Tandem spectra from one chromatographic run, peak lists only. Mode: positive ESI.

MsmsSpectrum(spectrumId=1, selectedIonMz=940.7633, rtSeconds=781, peakList={95.0437: 36, 127.0794: 40, 133.0822: 72, 148.0864: 34, 148.1219: 35, 151.1469: 36, 177.1105: 41, 226.9535: 45, 283.2607: 999, 284.2631: 196, 327.1939: 36, 327.2883: 57, 395.3465: 65, 415.3366: 58, 937.7084: 36, 938.6624: 42, 938.7474: 64, 940.7625: 597})

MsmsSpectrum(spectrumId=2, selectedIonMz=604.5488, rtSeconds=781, peakList={111.0764: 23, 174.1319: 27, 179.0611: 25, 255.2301: 999, 256.2337: 218, 257.2384: 29, 261.1031: 37, 283.2597: 98, 284.2597: 47, 291.1487: 27, 291.1906: 55, 297.2759: 69, 365.1322: 156, 366.1307: 28, 395.3587: 64, 413.3774: 34, 425.2708: 24, 601.4808: 49})

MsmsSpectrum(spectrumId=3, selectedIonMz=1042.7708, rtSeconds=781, peakList={115.0701: 464, 117.0858: 558, 157.1163: 349, 159.1360: 263, 175.1295: 999, 215.1437: 445, 215.1595: 388, 233.1718: 667, 270.7057: 461, 291.2112: 300, 322.2172: 205, 349.2630: 396, 732.5483: 227, 737.5049: 265, 738.5385: 200, 1034.2410: 196, 1040.7686: 291, 1042.7690: 921})

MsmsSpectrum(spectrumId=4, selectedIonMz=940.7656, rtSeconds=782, peakList={117.0861: 49, 131.0276: 35, 165.1199: 38, 183.1005: 43, 201.1104: 40, 271.2617: 64, 281.2243: 35, 283.2621: 999, 283.3121: 37, 284.2672: 82, 285.2609: 52, 327.2902: 48, 391.2153: 44, 415.2415: 42, 415.3429: 54, 923.7273: 41, 938.7099: 43, 940.7609: 506})

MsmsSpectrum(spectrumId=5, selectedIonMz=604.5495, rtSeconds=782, peakList={113.0559: 33, 121.0964: 31, 123.0754: 32, 127.1398: 32, 161.1322: 40, 205.0405: 32, 235.2390: 32, 255.2291: 999, 256.2312: 228, 261.1072: 47, 280.1339: 31, 283.2629: 189, 291.1882: 62, 297.2734: 33, 365.1347: 202, 366.1308: 37, 367.1378: 35, 395.3608: 53})

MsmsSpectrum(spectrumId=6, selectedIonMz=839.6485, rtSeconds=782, peakList={175.1371: 85, 226.9512: 177, 267.1490: 77, 272.2780: 82, 283.2575: 107, 309.2766: 83, 310.2799: 124, 311.2912: 317, 312.2976: 97, 337.0986: 92, 437.3020: 110, 496.8255: 80, 706.1315: 104, 769.6026: 77, 822.2407: 83, 836.6779: 77, 837.6323: 155, 839.6521: 999})

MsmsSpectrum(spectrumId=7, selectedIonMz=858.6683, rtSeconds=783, peakList={109.0960: 199, 149.1289: 164, 173.1293: 158, 191.0714: 113, 251.1191: 98, 284.2615: 178, 329.2877: 107, 423.3723: 111, 549.5078: 110, 677.8426: 118, 721.6191: 116, 793.6083: 101, 854.6192: 118, 855.6425: 251, 856.6257: 184, 856.6720: 126, 856.7321: 107, 858.6656: 999})

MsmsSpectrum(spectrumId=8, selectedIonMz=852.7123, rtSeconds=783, peakList={127.1436: 27, 159.1182: 21, 195.1081: 22, 221.1538: 22, 271.2661: 36, 283.2603: 999, 284.2640: 205, 315.2807: 26, 327.2931: 24, 379.2103: 20, 415.3339: 23, 443.2967: 23, 447.2872: 27, 565.4305: 38, 597.4447: 22, 849.6949: 70, 850.6853: 27, 852.7147: 266})

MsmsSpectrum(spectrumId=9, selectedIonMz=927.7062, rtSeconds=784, peakList={93.0618: 108, 163.1095: 103, 203.1837: 132, 209.1462: 101, 227.1978: 151, 285.1797: 99, 309.2744: 287, 312.2865: 99, 365.1303: 163, 379.2038: 108, 421.3286: 107, 742.5884: 98, 923.7381: 149, 924.0076: 129, 924.6782: 131, 924.7649: 194, 925.7454: 152, 927.7068: 999})

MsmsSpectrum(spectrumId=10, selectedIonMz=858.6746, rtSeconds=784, peakList={123.1131: 69, 146.1008: 72, 149.1310: 421, 159.1153: 101, 163.1062: 80, 191.1005: 68, 229.1843: 80, 283.2589: 135, 287.1908: 72, 438.3114: 94, 506.4243: 93, 541.4406: 78, 687.9994: 70, 854.7167: 90, 855.6273: 200, 855.7142: 206, 856.6567: 105, 858.6689: 999})

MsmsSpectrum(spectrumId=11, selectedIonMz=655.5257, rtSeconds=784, peakList={95.0795: 43, 111.1139: 40, 216.9106: 39, 219.2077: 58, 285.2496: 42, 307.2627: 370, 317.1718: 97, 337.1031: 999, 338.1045: 817, 339.1035: 95, 343.2247: 175, 345.2251: 38, 371.2545: 69, 372.2649: 85, 651.5482: 75, 652.5667: 57, 653.5275: 220, 655.5206: 298})

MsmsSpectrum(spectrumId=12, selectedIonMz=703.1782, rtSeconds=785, peakList={115.0720: 309, 117.0873: 551, 157.1207: 400, 175.1304: 999, 186.1217: 430, 215.1416: 337, 233.1721: 902, 273.1829: 283, 365.1340: 604, 389.2501: 340, 438.2859: 362, 447.2915: 690, 496.3269: 260, 505.3378: 447, 563.3781: 463, 621.4185: 532, 679.4568: 465, 680.4595: 276})

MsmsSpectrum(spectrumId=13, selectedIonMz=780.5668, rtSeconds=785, peakList={117.0874: 580, 118.0891: 228, 175.1306: 694, 186.1179: 222, 195.1435: 302, 215.1389: 225, 233.1740: 999, 244.1656: 284, 273.1843: 524, 291.2170: 243, 371.2437: 219, 389.2520: 438, 409.2620: 221, 467.3136: 223, 551.8981: 239, 621.4181: 301, 679.4561: 277, 737.5064: 479})

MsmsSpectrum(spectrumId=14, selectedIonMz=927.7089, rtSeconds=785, peakList={135.1066: 95, 226.9485: 147, 309.2725: 268, 310.2812: 310, 311.2913: 277, 343.7232: 98, 420.8887: 102, 443.3202: 95, 585.4622: 97, 615.5121: 134, 711.5149: 127, 720.6243: 95, 923.7637: 345, 924.7551: 245, 925.6964: 122, 925.7355: 133, 925.8062: 129, 927.7060: 999})

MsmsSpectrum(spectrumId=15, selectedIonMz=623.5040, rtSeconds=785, peakList={137.0921: 83, 151.1106: 83, 156.1049: 96, 177.1262: 201, 216.9205: 109, 285.1823: 84, 311.1966: 999, 311.2560: 103, 312.2001: 226, 337.1193: 99, 343.2183: 270, 477.9998: 102, 585.0684: 107, 619.4500: 86, 620.5361: 93, 621.5125: 84, 621.5504: 259, 623.5010: 322})

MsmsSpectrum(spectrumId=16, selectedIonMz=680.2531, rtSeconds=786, peakList={337.1023: 479, 338.1067: 96, 339.1096: 14, 365.1330: 999, 366.1382: 231, 367.1425: 27})

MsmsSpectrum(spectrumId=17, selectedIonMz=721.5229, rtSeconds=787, peakList={102.0903: 102, 124.0808: 152, 125.0911: 108, 185.1163: 98, 205.1931: 127, 207.0470: 106, 233.0262: 195, 243.9412: 107, 283.2560: 172, 284.2609: 161, 313.2342: 106, 411.3616: 200, 423.3552: 108, 437.2957: 224, 497.2675: 227, 609.3935: 435, 719.5565: 134, 721.5240: 999})

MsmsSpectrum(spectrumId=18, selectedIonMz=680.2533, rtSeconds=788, peakList={243.0950: 14, 337.1028: 391, 338.1059: 69, 339.1073: 14, 365.1335: 999, 366.1385: 195, 367.1410: 27, 678.5688: 13})

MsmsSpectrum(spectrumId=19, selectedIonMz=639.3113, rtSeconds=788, peakList={158.9669: 51, 201.1600: 66, 205.1205: 57, 226.9506: 62, 301.1767: 53, 311.1955: 59, 311.2904: 100, 325.1488: 65, 325.1959: 999, 326.2034: 130, 329.2120: 78, 337.1026: 733, 338.1047: 118, 343.2074: 56, 353.2433: 321, 354.2454: 62, 636.5259: 91, 637.5128: 210})

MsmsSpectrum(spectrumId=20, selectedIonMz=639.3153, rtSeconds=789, peakList={135.1089: 38, 141.1597: 37, 147.1166: 43, 226.9545: 38, 262.2501: 39, 283.2557: 45, 301.1766: 43, 309.2779: 51, 325.1977: 999, 326.2002: 100, 327.2274: 95, 337.1017: 819, 338.1060: 212, 339.1098: 63, 353.2094: 39, 424.3890: 38, 637.5117: 60, 637.5391: 59})

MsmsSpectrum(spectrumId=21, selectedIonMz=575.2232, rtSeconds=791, peakList={158.9617: 42, 164.9154: 46, 184.8843: 71, 229.1938: 46, 234.0801: 47, 243.0969: 50, 252.8656: 34, 261.1070: 655, 262.1076: 67, 264.2108: 61, 272.9805: 51, 320.2892: 39, 337.1016: 999, 337.1676: 45, 338.1042: 278, 365.1335: 509, 366.1423: 117, 505.3365: 35})

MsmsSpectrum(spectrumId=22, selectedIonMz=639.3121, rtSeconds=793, peakList={147.1145: 61, 163.1109: 55, 208.8832: 45, 227.1303: 50, 282.8170: 52, 283.2539: 65, 323.1766: 58, 325.1964: 999, 326.1978: 193, 327.2108: 49, 337.1006: 802, 337.2828: 47, 338.1053: 233, 339.1088: 81, 364.7587: 49, 436.2699: 50, 468.7431: 45, 637.5589: 82})

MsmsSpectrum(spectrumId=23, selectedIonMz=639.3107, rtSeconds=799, peakList={158.9458: 23, 159.9668: 28, 226.9528: 65, 252.8864: 34, 308.8961: 26, 325.1957: 999, 325.2966: 22, 326.1970: 108, 327.1935: 62, 337.1019: 658, 338.1069: 151, 339.1363: 26, 365.1356: 43, 370.8004: 25, 381.2674: 24, 421.2151: 26, 528.7421: 22, 582.7802: 30})

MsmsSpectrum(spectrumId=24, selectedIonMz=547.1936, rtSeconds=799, peakList={90.9766: 14, 158.9544: 17, 190.0481: 13, 233.0777: 100, 235.0920: 11, 261.1018: 15, 261.1333: 23, 263.9519: 11, 283.2539: 17, 300.9879: 13, 336.9120: 18, 337.1021: 999, 337.2420: 12, 338.1051: 224, 339.1086: 13, 343.8997: 18, 365.1304: 14, 450.1992: 16})

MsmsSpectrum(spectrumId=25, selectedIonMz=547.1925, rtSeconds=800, peakList={133.9716: 10, 193.1161: 10, 233.0746: 123, 234.0750: 25, 236.0979: 12, 269.0270: 13, 278.8998: 11, 325.1943: 13, 337.1030: 999, 338.1069: 206, 339.1124: 13, 365.1400: 12, 378.8157: 10, 491.7686: 14})

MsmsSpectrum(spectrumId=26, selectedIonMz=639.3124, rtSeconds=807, peakList={215.0191: 69, 267.0486: 38, 274.9208: 58, 285.8235: 40, 315.0721: 39, 323.1775: 42, 325.1348: 44, 325.1970: 838, 326.1995: 277, 327.2138: 80, 337.0537: 55, 337.1009: 999, 337.1559: 92, 338.1046: 152, 345.0257: 41, 357.0035: 50, 427.1052: 66, 496.8059: 48})

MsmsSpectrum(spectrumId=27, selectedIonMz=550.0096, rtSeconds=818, peakList={115.9554: 40, 151.9780: 52, 233.0732: 110, 337.1031: 999, 338.1046: 422, 339.1035: 37, 365.1280: 54, 415.0467: 49, 417.1017: 38, 454.7108: 24, 464.5079: 29, 479.1025: 25, 494.8473: 26, 495.7800: 25, 509.9924: 30, 518.2484: 29, 526.9915: 79, 527.9880: 25})

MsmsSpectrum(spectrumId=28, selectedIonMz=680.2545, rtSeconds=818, peakList={337.1012: 565, 338.1072: 102, 365.1338: 999, 366.1369: 311, 367.1389: 43, 510.7800: 11})

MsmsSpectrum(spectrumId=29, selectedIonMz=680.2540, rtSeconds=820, peakList={223.0914: 10, 243.0959: 28, 337.1032: 721, 337.2004: 12, 338.1070: 162, 339.1037: 15, 365.1345: 999, 366.1388: 228, 367.1391: 22, 411.8050: 17, 447.0121: 11, 468.8143: 10, 532.7742: 12, 566.6547: 12, 574.2798: 11, 594.6887: 11, 600.4911: 13, 612.5697: 11})

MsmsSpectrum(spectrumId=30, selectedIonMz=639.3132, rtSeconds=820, peakList={163.0704: 65, 174.0711: 75, 215.0240: 45, 270.1405: 47, 285.0586: 51, 325.1956: 999, 326.1913: 130, 326.2347: 54, 337.1027: 671, 338.1056: 203, 339.1075: 56, 438.7389: 56, 511.1544: 52, 561.8242: 55, 565.6619: 52, 581.9528: 50, 593.0398: 61, 614.0477: 45})

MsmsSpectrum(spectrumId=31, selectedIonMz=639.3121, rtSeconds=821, peakList={105.0315: 84, 215.0181: 57, 269.1275: 79, 325.1978: 999, 326.1996: 187, 337.1017: 599, 337.1534: 57, 338.1027: 227, 355.1719: 62, 397.0636: 64, 434.2028: 49, 446.6825: 57, 471.1183: 61, 477.7738: 51, 508.7416: 69, 534.1499: 50, 585.7172: 54, 587.0829: 51})

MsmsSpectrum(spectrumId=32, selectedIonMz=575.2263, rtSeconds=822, peakList={224.9134: 46, 233.0707: 66, 259.0978: 71, 261.1084: 349, 283.0241: 108, 328.3189: 49, 328.9611: 65, 337.1015: 999, 338.1100: 330, 365.1341: 398, 365.2071: 42, 366.1322: 101, 389.0852: 41, 419.8521: 47, 449.7984: 43, 470.9802: 42, 503.9031: 72, 509.7594: 40})

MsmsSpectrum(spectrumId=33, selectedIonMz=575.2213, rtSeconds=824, peakList={105.0309: 67, 163.0729: 62, 232.8690: 42, 233.0724: 63, 261.1070: 585, 262.1108: 207, 266.0905: 47, 281.0443: 43, 337.1042: 999, 338.1082: 242, 361.9110: 54, 365.0276: 80, 365.1329: 699, 366.1393: 156, 400.8495: 47, 404.9615: 57, 470.8187: 48, 489.7721: 59})

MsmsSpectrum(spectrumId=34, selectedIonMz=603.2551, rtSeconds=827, peakList={261.1057: 80, 261.9979: 62, 283.0213: 57, 337.0982: 162, 365.1313: 999, 366.1331: 144, 388.7581: 62, 461.1214: 67, 491.1061: 77, 503.0808: 53})

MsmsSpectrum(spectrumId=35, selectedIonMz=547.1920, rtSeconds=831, peakList={115.9565: 17, 212.9789: 19, 215.0209: 17, 233.0760: 159, 239.0055: 20, 284.8520: 17, 317.2025: 15, 337.1011: 999, 337.2971: 24, 338.1067: 175, 339.1035: 52, 340.7579: 19, 357.1714: 15, 377.0718: 17, 398.2698: 20, 418.0811: 17, 448.3515: 17, 482.4785: 16})

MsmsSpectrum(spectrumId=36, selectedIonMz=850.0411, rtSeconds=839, peakList={163.0736: 71, 183.0924: 112, 233.0761: 274, 234.0780: 94, 261.1055: 108, 337.1024: 811, 338.1055: 290, 365.1333: 453, 366.1393: 99, 540.7343: 72, 596.7795: 67, 642.7018: 71, 698.4293: 67, 720.6361: 69, 752.6093: 71, 807.9965: 999, 808.9999: 166, 850.0425: 81})

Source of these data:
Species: Homo sapiens
Acquired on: maXis
Study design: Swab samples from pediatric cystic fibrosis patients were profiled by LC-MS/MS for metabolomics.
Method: maXis LC-MS/MS
Clinical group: pediatric cystic fibrosis
Study: Pediatric CF samples
